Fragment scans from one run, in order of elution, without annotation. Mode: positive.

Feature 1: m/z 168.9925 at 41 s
(90.006,0.14)
(91.010,0.07)
(92.006,0.06)
(99.012,0.28)
(99.999,0.07)
(108.018,0.47)
(109.014,0.13)
(117.024,0.07)
(119.983,0.08)
(122.002,0.12)
(128.010,0.08)
(129.012,0.34)
(130.004,0.15)
(131.005,0.21)
(134.009,0.06)
(138.019,1.00)
(139.013,0.25)
(140.007,0.12)

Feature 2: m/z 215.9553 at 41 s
(97.994,0.12)
(99.990,0.04)
(106.999,0.36)
(107.997,0.07)
(108.996,0.04)
(110.008,0.04)
(116.005,0.36)
(117.003,0.10)
(125.009,0.06)
(137.000,0.66)
(137.999,0.12)
(139.000,0.04)
(140.010,0.05)
(146.007,1.00)
(147.004,0.18)
(148.000,0.10)
(176.007,0.23)
(177.008,0.07)

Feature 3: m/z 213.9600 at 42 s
(90.987,0.03)
(97.994,0.17)
(99.984,0.03)
(107.000,0.37)
(108.001,0.06)
(108.993,0.11)
(116.005,0.39)
(117.001,0.09)
(125.010,0.14)
(134.028,0.03)
(137.001,0.66)
(137.075,0.05)
(137.998,0.13)
(139.034,0.03)
(146.007,1.00)
(147.004,0.22)
(176.007,0.43)
(177.003,0.07)

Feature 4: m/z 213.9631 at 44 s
(85.939,0.03)
(97.994,0.19)
(98.990,0.03)
(106.999,0.32)
(107.995,0.07)
(108.995,0.04)
(116.006,0.35)
(117.002,0.07)
(125.011,0.08)
(136.965,0.04)
(137.000,0.76)
(137.040,0.03)
(137.065,0.02)
(137.996,0.08)
(146.008,1.00)
(147.003,0.14)
(176.009,0.23)
(177.006,0.06)

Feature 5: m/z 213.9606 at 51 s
(89.980,0.03)
(97.995,0.32)
(98.982,0.03)
(98.993,0.06)
(107.000,0.30)
(107.993,0.04)
(108.994,0.07)
(115.971,0.02)
(116.005,0.40)
(117.003,0.10)
(125.006,0.10)
(137.000,0.83)
(137.997,0.10)
(138.960,0.03)
(146.006,1.00)
(147.002,0.21)
(176.006,0.34)
(177.009,0.07)

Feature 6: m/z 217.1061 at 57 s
(89.982,0.12)
(97.995,0.38)
(99.991,0.17)
(106.998,0.32)
(108.994,0.13)
(116.005,0.72)
(117.003,0.16)
(137.002,0.96)
(137.996,0.47)
(138.995,0.13)
(140.998,0.11)
(146.006,1.00)
(147.007,0.30)
(148.000,0.19)
(159.001,0.14)
(176.008,0.29)
(177.015,0.16)
(178.000,0.11)

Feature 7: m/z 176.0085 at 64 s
(89.983,0.05)
(97.995,0.55)
(98.990,0.07)
(100.997,0.04)
(107.000,0.77)
(107.996,0.16)
(108.993,0.08)
(116.006,1.00)
(117.004,0.16)
(125.012,0.19)
(129.993,0.04)
(137.001,0.82)
(137.998,0.18)
(139.001,0.06)
(140.008,0.07)
(146.008,0.83)
(147.005,0.14)
(148.001,0.04)

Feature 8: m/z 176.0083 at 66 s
(90.985,0.04)
(97.996,0.36)
(98.991,0.04)
(99.990,0.06)
(101.003,0.04)
(107.000,0.66)
(108.001,0.08)
(108.999,0.04)
(116.006,1.00)
(117.003,0.10)
(125.009,0.18)
(126.012,0.04)
(137.001,0.46)
(137.999,0.08)
(146.007,0.50)
(147.008,0.08)
(148.007,0.04)
(155.012,0.04)

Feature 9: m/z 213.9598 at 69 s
(97.997,0.12)
(99.984,0.05)
(106.999,0.42)
(108.997,0.04)
(116.006,0.54)
(117.005,0.04)
(118.003,0.08)
(125.012,0.08)
(137.001,0.86)
(137.904,0.04)
(137.999,0.14)
(138.993,0.04)
(145.936,0.04)
(146.007,1.00)
(147.003,0.20)
(176.007,0.27)
(177.002,0.07)

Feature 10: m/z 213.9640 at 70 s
(97.995,0.18)
(98.994,0.08)
(99.989,0.04)
(107.000,0.26)
(107.996,0.07)
(116.006,0.56)
(117.005,0.08)
(117.998,0.03)
(125.011,0.15)
(126.009,0.07)
(137.001,0.65)
(138.001,0.11)
(145.935,0.05)
(146.007,1.00)
(147.005,0.15)
(155.018,0.05)
(176.006,0.43)
(177.007,0.10)

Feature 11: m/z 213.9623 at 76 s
(91.073,0.04)
(97.995,0.16)
(98.988,0.03)
(107.001,0.45)
(107.999,0.06)
(108.991,0.03)
(116.006,0.58)
(117.001,0.10)
(125.013,0.11)
(126.009,0.09)
(137.001,0.85)
(137.997,0.17)
(145.974,0.07)
(146.008,1.00)
(147.009,0.12)
(155.018,0.04)
(176.009,0.18)
(177.008,0.07)

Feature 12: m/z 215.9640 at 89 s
(97.994,0.10)
(106.999,0.32)
(107.996,0.07)
(108.998,0.04)
(116.006,0.48)
(117.005,0.09)
(125.008,0.09)
(136.970,0.03)
(137.000,0.63)
(138.002,0.15)
(138.992,0.10)
(140.012,0.05)
(146.006,1.00)
(147.004,0.15)
(155.017,0.05)
(159.009,0.05)
(176.006,0.44)
(177.008,0.05)

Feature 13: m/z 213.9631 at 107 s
(97.997,0.21)
(107.000,0.33)
(107.991,0.05)
(108.994,0.06)
(116.006,0.96)
(117.005,0.06)
(118.951,0.06)
(125.007,0.14)
(126.002,0.05)
(136.851,0.09)
(137.002,1.00)
(137.034,0.05)
(137.997,0.16)
(146.008,0.92)
(147.008,0.15)
(156.015,0.11)
(176.006,0.22)
(176.999,0.09)

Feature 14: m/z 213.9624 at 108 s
(90.982,0.09)
(97.994,0.16)
(106.999,0.55)
(107.993,0.10)
(109.000,0.05)
(116.006,0.58)
(117.002,0.19)
(125.014,0.24)
(137.002,0.88)
(137.996,0.15)
(139.081,0.04)
(146.007,1.00)
(147.007,0.12)
(148.001,0.04)
(155.009,0.04)
(176.006,0.25)
(177.011,0.05)

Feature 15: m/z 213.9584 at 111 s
(97.995,0.18)
(98.982,0.03)
(107.000,0.27)
(108.005,0.03)
(116.004,0.32)
(117.007,0.05)
(125.014,0.09)
(137.001,0.75)
(137.996,0.07)
(145.972,0.04)
(146.007,1.00)
(147.008,0.15)
(155.014,0.03)
(176.006,0.31)
(177.012,0.08)

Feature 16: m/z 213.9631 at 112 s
(90.985,0.04)
(97.996,0.13)
(99.003,0.04)
(107.000,0.27)
(107.992,0.05)
(116.005,0.58)
(117.003,0.05)
(125.006,0.13)
(134.980,0.04)
(135.025,0.06)
(137.001,0.73)
(137.999,0.15)
(138.998,0.04)
(146.008,1.00)
(147.003,0.09)
(176.008,0.41)
(177.004,0.08)
(194.984,0.04)

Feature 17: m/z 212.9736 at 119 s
(97.990,0.09)
(99.987,0.05)
(107.001,0.37)
(116.006,0.52)
(125.012,0.23)
(136.998,1.00)
(137.111,0.08)
(146.007,0.85)
(155.011,0.06)
(176.010,0.23)

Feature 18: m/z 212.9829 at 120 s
(97.996,0.27)
(106.999,0.21)
(107.992,0.05)
(116.007,0.31)
(116.998,0.05)
(125.011,0.09)
(137.001,0.66)
(137.999,0.05)
(146.008,1.00)
(147.008,0.06)
(170.036,0.07)
(176.006,0.18)

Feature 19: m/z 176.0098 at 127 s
(97.997,0.38)
(98.994,0.04)
(99.997,0.07)
(100.999,0.04)
(107.001,0.57)
(107.999,0.15)
(108.996,0.03)
(116.006,1.00)
(117.006,0.11)
(125.008,0.29)
(136.907,0.04)
(136.951,0.06)
(137.001,0.36)
(137.995,0.03)
(140.003,0.06)
(146.009,0.53)
(147.003,0.14)
(155.006,0.06)

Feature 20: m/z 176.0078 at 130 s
(97.994,0.23)
(98.991,0.08)
(99.989,0.09)
(107.000,0.51)
(107.996,0.09)
(108.993,0.10)
(116.005,1.00)
(117.008,0.05)
(118.004,0.04)
(125.012,0.11)
(126.012,0.07)
(137.003,0.44)
(137.999,0.07)
(138.987,0.08)
(140.011,0.05)
(146.008,0.50)
(147.005,0.08)
(148.004,0.04)

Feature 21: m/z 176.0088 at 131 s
(97.994,0.30)
(98.980,0.06)
(99.993,0.06)
(101.006,0.04)
(102.946,0.04)
(107.000,0.75)
(108.000,0.10)
(109.984,0.04)
(116.005,0.93)
(117.000,0.12)
(118.001,0.03)
(120.006,0.04)
(125.012,0.10)
(137.000,0.51)
(137.998,0.11)
(138.998,0.03)
(146.008,1.00)
(147.010,0.16)

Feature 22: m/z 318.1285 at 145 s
(116.967,0.08)
(118.987,0.05)
(134.985,0.05)
(147.937,0.06)
(162.973,1.00)
(163.968,0.05)
(164.964,0.09)
(180.981,0.60)
(181.980,0.05)
(211.077,0.05)
(240.987,0.47)
(257.065,0.07)
(257.091,0.09)
(259.000,0.10)
(272.140,0.07)

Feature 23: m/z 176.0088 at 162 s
(97.994,0.24)
(98.994,0.08)
(101.006,0.07)
(107.000,0.44)
(107.995,0.13)
(108.999,0.09)
(116.006,1.00)
(117.004,0.11)
(125.013,0.09)
(126.011,0.03)
(137.000,0.52)
(138.001,0.11)
(140.016,0.03)
(146.007,0.58)
(147.004,0.08)
(147.999,0.04)
(156.958,0.04)
(168.989,0.04)

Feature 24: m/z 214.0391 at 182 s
(97.995,0.13)
(106.999,0.39)
(108.996,0.11)
(116.003,0.31)
(116.991,0.06)
(125.013,0.07)
(137.001,0.43)
(137.991,0.06)
(146.007,1.00)
(147.003,0.06)
(148.040,0.08)
(158.010,0.05)
(161.985,0.08)
(176.008,0.28)
(184.044,0.07)

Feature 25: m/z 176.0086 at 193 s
(89.982,0.04)
(97.995,0.33)
(98.984,0.07)
(99.988,0.04)
(107.001,0.61)
(107.995,0.14)
(108.991,0.06)
(110.006,0.08)
(116.005,1.00)
(117.004,0.21)
(118.002,0.07)
(118.996,0.04)
(125.012,0.18)
(137.000,0.66)
(137.999,0.14)
(146.007,0.88)
(147.004,0.13)
(148.004,0.10)

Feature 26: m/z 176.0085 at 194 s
(97.995,0.40)
(98.988,0.07)
(101.001,0.04)
(107.000,1.00)
(107.992,0.04)
(116.006,0.82)
(117.005,0.17)
(119.994,0.04)
(125.008,0.12)
(126.003,0.04)
(134.980,0.04)
(137.001,0.53)
(137.995,0.09)
(138.944,0.06)
(139.000,0.08)
(146.007,0.68)
(147.005,0.08)
(148.005,0.04)

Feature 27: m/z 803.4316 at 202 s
(257.082,0.05)
(275.052,0.04)
(351.195,0.03)
(381.173,0.04)
(413.077,0.05)
(413.212,1.00)
(414.096,0.04)
(414.218,0.20)
(415.208,0.11)

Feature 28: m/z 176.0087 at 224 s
(97.995,0.25)
(98.994,0.08)
(99.995,0.04)
(107.001,0.67)
(107.996,0.03)
(108.994,0.05)
(109.990,0.03)
(116.006,1.00)
(117.004,0.08)
(118.002,0.08)
(125.011,0.09)
(126.010,0.05)
(137.002,0.74)
(137.061,0.03)
(138.002,0.08)
(138.996,0.08)
(146.007,0.98)
(147.002,0.17)

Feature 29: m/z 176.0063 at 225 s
(90.986,0.04)
(97.995,0.22)
(99.990,0.05)
(107.000,0.72)
(107.993,0.07)
(108.997,0.09)
(116.006,1.00)
(117.001,0.06)
(118.000,0.05)
(125.012,0.22)
(126.001,0.05)
(136.921,0.04)
(136.999,0.51)
(137.996,0.09)
(139.000,0.05)
(146.007,0.69)
(147.007,0.11)
(148.005,0.06)

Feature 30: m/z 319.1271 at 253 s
(147.947,0.05)
(152.983,0.06)
(162.973,1.00)
(163.968,0.08)
(164.963,0.04)
(180.984,0.54)
(181.987,0.08)
(182.979,0.10)
(198.995,0.09)
(240.986,0.88)
(241.992,0.07)
(242.979,0.08)
(243.988,0.08)
(251.117,0.04)
(258.994,0.09)
(259.998,0.12)
(299.115,0.08)
(313.144,0.06)

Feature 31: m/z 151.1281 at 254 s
(108.021,0.12)
(109.009,0.17)
(120.082,0.15)
(129.002,0.08)
(131.008,0.08)
(134.097,0.43)
(135.103,1.00)
(136.112,0.23)
(138.017,0.24)
(151.129,0.26)

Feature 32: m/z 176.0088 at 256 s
(90.986,0.03)
(97.995,0.36)
(98.993,0.05)
(99.989,0.03)
(101.003,0.04)
(106.999,0.42)
(108.000,0.16)
(108.999,0.07)
(116.006,1.00)
(117.004,0.14)
(118.007,0.03)
(118.951,0.03)
(125.011,0.15)
(137.001,0.41)
(138.002,0.17)
(146.008,0.76)
(147.003,0.25)
(148.003,0.07)

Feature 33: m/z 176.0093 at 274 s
(97.996,0.38)
(99.991,0.12)
(101.000,0.10)
(107.000,0.89)
(107.995,0.18)
(108.986,0.05)
(110.922,0.07)
(116.006,1.00)
(117.001,0.10)
(118.947,0.05)
(125.009,0.15)
(126.014,0.09)
(137.002,0.45)
(137.997,0.06)
(146.008,0.82)
(147.003,0.20)
(156.962,0.05)

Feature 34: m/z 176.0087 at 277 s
(89.977,0.10)
(97.995,0.36)
(98.991,0.06)
(101.003,0.14)
(107.001,0.59)
(107.995,0.16)
(108.995,0.06)
(116.004,0.81)
(117.000,0.22)
(118.002,0.06)
(125.011,0.15)
(137.002,1.00)
(137.074,0.06)
(137.999,0.09)
(146.006,0.66)
(147.004,0.15)
(155.012,0.06)
(156.958,0.07)

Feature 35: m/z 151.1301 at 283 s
(120.080,0.11)
(128.014,0.13)
(134.096,0.52)
(135.104,1.00)
(136.107,0.22)
(138.018,0.33)
(139.025,0.13)
(151.130,0.13)

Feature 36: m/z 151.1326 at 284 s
(90.001,0.08)
(108.017,0.16)
(109.005,0.07)
(116.965,0.08)
(120.085,0.16)
(131.007,0.08)
(134.094,0.32)
(135.104,1.00)
(136.111,0.16)
(138.020,0.07)
(151.132,0.24)

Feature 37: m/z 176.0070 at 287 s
(97.995,0.48)
(98.993,0.06)
(99.996,0.10)
(100.998,0.06)
(107.000,0.69)
(107.999,0.33)
(108.992,0.07)
(116.005,1.00)
(117.002,0.15)
(125.009,0.32)
(136.908,0.09)
(137.001,0.92)
(137.089,0.06)
(138.001,0.17)
(140.003,0.06)
(146.007,0.87)
(147.004,0.29)
(156.961,0.06)

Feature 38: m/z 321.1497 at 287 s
(162.974,1.00)
(163.974,0.23)
(164.970,0.10)
(166.953,0.05)
(180.985,0.43)
(181.991,0.09)
(182.972,0.09)
(198.996,0.09)
(240.987,0.26)
(241.101,0.07)
(241.994,0.05)
(242.979,0.16)
(244.981,0.09)
(258.994,0.06)
(259.058,0.05)
(260.979,0.05)

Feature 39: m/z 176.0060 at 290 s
(89.978,0.08)
(97.994,0.22)
(98.991,0.07)
(99.984,0.07)
(107.001,0.46)
(107.998,0.08)
(108.992,0.10)
(116.005,1.00)
(117.004,0.16)
(118.003,0.07)
(125.010,0.16)
(132.010,0.09)
(136.895,0.07)
(137.001,0.34)
(138.002,0.18)
(142.054,0.07)
(146.006,0.54)
(147.004,0.10)

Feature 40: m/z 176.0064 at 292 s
(90.987,0.06)
(97.995,0.44)
(98.987,0.05)
(99.894,0.05)
(101.000,0.09)
(106.999,0.47)
(107.990,0.08)
(108.998,0.10)
(109.990,0.05)
(116.006,1.00)
(117.005,0.15)
(117.998,0.08)
(118.953,0.07)
(125.010,0.15)
(137.000,0.38)
(138.001,0.17)
(146.006,0.75)
(147.007,0.19)

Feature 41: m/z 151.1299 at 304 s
(109.017,0.13)
(120.076,0.10)
(134.098,0.71)
(135.106,1.00)
(136.112,0.23)
(138.016,0.14)
(139.007,0.13)
(151.131,0.32)

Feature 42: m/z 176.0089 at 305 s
(97.995,0.34)
(98.991,0.06)
(107.000,0.44)
(108.000,0.15)
(108.991,0.06)
(116.008,0.67)
(116.102,0.07)
(116.994,0.07)
(117.998,0.06)
(125.009,0.23)
(126.010,0.06)
(137.002,0.29)
(137.998,0.12)
(138.946,0.10)
(146.007,1.00)
(147.008,0.14)
(151.073,0.07)
(156.965,0.06)

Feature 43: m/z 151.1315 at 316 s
(91.056,0.05)
(120.083,0.08)
(129.011,0.09)
(133.096,0.11)
(134.093,0.28)
(135.104,1.00)
(136.106,0.13)
(138.019,0.06)
(139.015,0.06)
(151.132,0.20)

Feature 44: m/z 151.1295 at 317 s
(99.016,0.10)
(108.018,0.07)
(120.081,0.12)
(130.021,0.08)
(134.100,0.28)
(135.106,1.00)
(136.111,0.13)
(138.010,0.07)
(148.108,0.08)

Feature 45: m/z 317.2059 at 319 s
(134.968,0.08)
(147.938,0.06)
(162.973,1.00)
(163.982,0.09)
(166.989,0.05)
(180.985,0.36)
(198.971,0.05)
(198.994,0.05)
(240.989,0.48)
(241.994,0.08)
(258.988,0.14)

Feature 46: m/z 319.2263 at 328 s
(116.970,0.04)
(162.975,1.00)
(163.972,0.06)
(164.978,0.03)
(180.986,0.43)
(198.978,0.04)
(198.998,0.04)
(202.965,0.05)
(240.985,0.33)
(241.993,0.06)
(242.980,0.04)
(258.989,0.07)
(259.001,0.07)
(319.231,0.05)

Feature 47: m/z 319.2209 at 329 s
(162.975,1.00)
(163.978,0.14)
(164.969,0.11)
(180.983,0.42)
(182.980,0.08)
(198.996,0.06)
(240.987,0.46)
(241.990,0.05)
(242.985,0.05)

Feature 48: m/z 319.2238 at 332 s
(147.952,0.10)
(162.973,1.00)
(163.983,0.07)
(164.974,0.07)
(180.983,0.30)
(182.971,0.10)
(198.986,0.14)
(240.987,0.55)
(241.985,0.08)
(242.989,0.05)
(260.001,0.05)
(317.182,0.05)
(319.224,0.08)

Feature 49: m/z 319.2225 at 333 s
(149.962,0.06)
(162.972,1.00)
(163.029,0.05)
(163.981,0.08)
(164.971,0.05)
(179.952,0.04)
(180.985,0.42)
(198.998,0.08)
(240.986,0.39)
(241.992,0.06)
(242.978,0.05)
(258.969,0.05)

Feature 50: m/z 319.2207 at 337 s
(134.971,0.05)
(138.978,0.06)
(148.966,0.07)
(162.972,1.00)
(163.970,0.05)
(164.973,0.04)
(180.984,0.51)
(182.972,0.04)
(198.989,0.13)
(240.985,0.38)
(241.989,0.09)
(319.220,0.05)

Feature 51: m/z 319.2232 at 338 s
(147.943,0.08)
(149.958,0.05)
(152.987,0.04)
(162.974,1.00)
(163.980,0.04)
(164.974,0.08)
(180.984,0.26)
(181.990,0.07)
(182.978,0.06)
(198.995,0.06)
(240.988,0.30)
(242.989,0.04)
(257.992,0.06)
(258.995,0.05)
(319.219,0.22)

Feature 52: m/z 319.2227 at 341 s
(116.967,0.05)
(134.975,0.06)
(162.971,1.00)
(163.976,0.05)
(164.972,0.13)
(166.975,0.07)
(175.981,0.06)
(180.983,0.40)
(182.949,0.05)
(182.983,0.09)
(198.998,0.09)
(240.983,0.37)
(241.998,0.08)
(242.961,0.05)
(242.988,0.07)
(243.127,0.06)
(258.991,0.07)
(281.171,0.07)

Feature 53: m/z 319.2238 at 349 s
(146.999,0.05)
(162.974,1.00)
(163.985,0.07)
(164.975,0.12)
(180.068,0.07)
(180.979,0.46)
(181.997,0.10)
(182.978,0.06)
(198.995,0.12)
(240.985,0.52)
(241.979,0.05)
(242.979,0.05)
(242.991,0.08)
(258.993,0.09)
(319.226,0.11)

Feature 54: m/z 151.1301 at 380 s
(105.060,0.05)
(106.065,0.10)
(108.019,0.06)
(120.081,0.14)
(134.098,0.32)
(135.103,1.00)
(136.111,0.22)
(137.112,0.06)
(151.131,0.47)

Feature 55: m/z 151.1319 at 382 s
(120.080,0.08)
(129.017,0.04)
(134.097,0.41)
(134.939,0.04)
(135.106,1.00)
(136.108,0.12)
(137.105,0.04)
(149.113,0.05)
(151.133,0.17)

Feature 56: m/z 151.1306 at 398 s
(120.079,0.11)
(121.079,0.04)
(121.999,0.06)
(129.014,0.05)
(134.094,0.25)
(135.072,0.04)
(135.102,1.00)
(135.158,0.06)
(136.102,0.22)
(138.009,0.06)
(151.131,0.35)

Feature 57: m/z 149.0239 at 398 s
(105.953,0.08)
(107.068,0.03)
(110.008,0.03)
(119.073,0.05)
(120.085,0.08)
(123.966,0.06)
(134.096,0.40)
(135.055,0.04)
(135.106,1.00)
(136.106,0.12)

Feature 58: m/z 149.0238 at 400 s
(77.049,0.04)
(105.951,0.05)
(107.081,0.03)
(108.019,0.05)
(120.082,0.15)
(121.040,0.07)
(122.087,0.03)
(123.960,0.06)
(133.963,0.05)
(134.096,0.26)
(135.105,1.00)
(136.104,0.05)
(138.020,0.03)
(146.980,0.03)
(149.026,0.12)

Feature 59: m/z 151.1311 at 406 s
(99.011,0.04)
(107.071,0.04)
(117.057,0.04)
(120.084,0.14)
(121.083,0.07)
(134.097,0.36)
(135.104,1.00)
(136.111,0.22)
(148.110,0.05)
(149.023,0.04)
(149.115,0.04)
(151.129,0.20)

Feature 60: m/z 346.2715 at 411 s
(346.271,1.00)

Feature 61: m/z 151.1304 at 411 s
(106.068,0.04)
(107.070,0.04)
(118.068,0.05)
(120.079,0.06)
(134.098,0.35)
(135.104,1.00)
(136.106,0.15)
(151.130,0.09)

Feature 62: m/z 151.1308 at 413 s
(94.071,0.03)
(95.079,0.05)
(108.017,0.04)
(108.081,0.03)
(120.083,0.11)
(122.098,0.05)
(134.097,0.36)
(135.105,1.00)
(136.110,0.13)
(138.018,0.03)
(148.111,0.06)
(151.131,0.22)

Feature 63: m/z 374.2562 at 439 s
(112.994,0.12)
(131.003,0.13)
(133.107,0.09)
(149.018,0.15)
(167.022,0.09)
(175.137,0.07)
(197.115,0.10)
(206.105,0.11)
(223.052,0.07)
(243.120,0.09)
(243.147,0.18)
(263.235,0.13)
(319.185,0.24)
(337.202,0.19)
(374.253,1.00)

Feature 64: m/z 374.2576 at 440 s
(109.100,0.14)
(121.106,0.14)
(130.997,0.15)
(137.137,0.14)
(223.059,0.25)
(243.137,0.17)
(263.206,0.23)
(263.241,0.14)
(264.222,0.16)
(319.177,0.13)
(337.206,0.36)
(374.258,1.00)

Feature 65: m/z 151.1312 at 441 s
(105.051,0.02)
(115.060,0.02)
(118.060,0.02)
(120.084,0.09)
(121.088,0.07)
(122.091,0.06)
(132.082,0.02)
(134.098,0.36)
(135.040,0.03)
(135.105,1.00)
(136.106,0.14)
(137.103,0.03)
(148.116,0.02)
(151.132,0.29)

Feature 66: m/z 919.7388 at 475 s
(265.243,0.20)
(319.190,0.29)
(321.238,0.19)
(325.201,0.47)
(326.226,0.18)
(615.469,0.35)
(619.546,0.19)
(635.441,0.19)
(637.485,0.41)
(639.428,0.37)
(639.503,0.41)
(677.944,0.19)
(915.685,0.25)
(917.589,0.24)
(917.698,1.00)
(919.746,0.69)

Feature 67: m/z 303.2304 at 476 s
(303.230,1.00)

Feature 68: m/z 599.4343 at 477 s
(267.136,0.07)
(303.227,0.19)
(319.194,0.78)
(320.199,0.14)
(321.229,0.25)
(322.239,0.05)
(325.203,0.07)
(337.205,1.00)
(338.215,0.16)
(339.253,0.12)
(355.206,0.16)
(356.195,0.07)
(356.225,0.07)
(578.539,0.09)
(583.470,0.13)

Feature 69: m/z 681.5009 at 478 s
(137.010,0.05)
(150.127,0.04)
(282.277,0.10)
(325.214,1.00)
(326.141,0.04)
(326.210,0.23)
(327.181,0.04)
(327.217,0.09)
(338.207,0.04)
(379.292,0.10)
(397.209,0.08)
(398.182,0.04)
(401.266,0.04)
(403.181,0.04)
(648.632,0.06)
(666.637,0.05)
(679.322,0.04)
(679.429,0.09)

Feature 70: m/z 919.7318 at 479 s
(379.277,0.17)
(599.474,0.28)
(601.516,0.17)
(603.545,0.26)
(615.456,0.19)
(637.421,0.16)
(638.471,0.24)
(639.487,0.46)
(789.881,0.16)
(789.933,0.20)
(914.773,0.25)
(915.680,0.32)
(916.735,0.17)
(917.622,0.23)
(917.715,0.70)
(919.732,1.00)

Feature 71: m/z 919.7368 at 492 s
(638.471,0.46)
(789.948,0.47)
(790.000,1.00)
(917.630,0.72)

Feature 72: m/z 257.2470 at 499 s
(97.065,0.10)
(103.077,0.11)
(107.082,0.05)
(115.078,0.06)
(117.093,0.14)
(121.106,0.06)
(131.111,0.08)
(135.118,0.10)
(137.135,0.06)
(145.111,0.11)
(159.139,0.05)
(167.146,0.08)
(173.141,0.10)
(187.162,0.09)
(188.176,0.05)
(202.193,0.09)
(215.202,0.07)
(257.243,1.00)

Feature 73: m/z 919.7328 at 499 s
(261.232,0.11)
(301.219,0.13)
(317.192,0.13)
(319.227,0.26)
(321.226,0.12)
(601.529,0.12)
(603.533,0.10)
(604.537,0.15)
(615.490,0.10)
(619.471,0.15)
(620.498,0.11)
(637.445,0.28)
(638.490,0.11)
(639.485,0.45)
(915.691,0.16)
(916.729,0.22)
(917.700,0.31)
(919.742,1.00)

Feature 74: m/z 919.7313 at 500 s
(317.216,0.18)
(319.224,0.13)
(599.514,0.13)
(601.498,0.16)
(603.492,0.13)
(603.538,0.18)
(637.392,0.13)
(637.454,0.22)
(638.456,0.17)
(639.439,0.18)
(639.486,0.30)
(640.450,0.15)
(789.928,0.13)
(790.012,0.22)
(915.733,0.24)
(916.714,0.24)
(917.682,0.40)
(919.727,1.00)

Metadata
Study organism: Fungi
MS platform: maXis
Study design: A collection of fungal isolates from varied environments profiled by LC-MS on a maXis instrument for the GNPS platform.
Method: maXis
Study: Fungi Collection
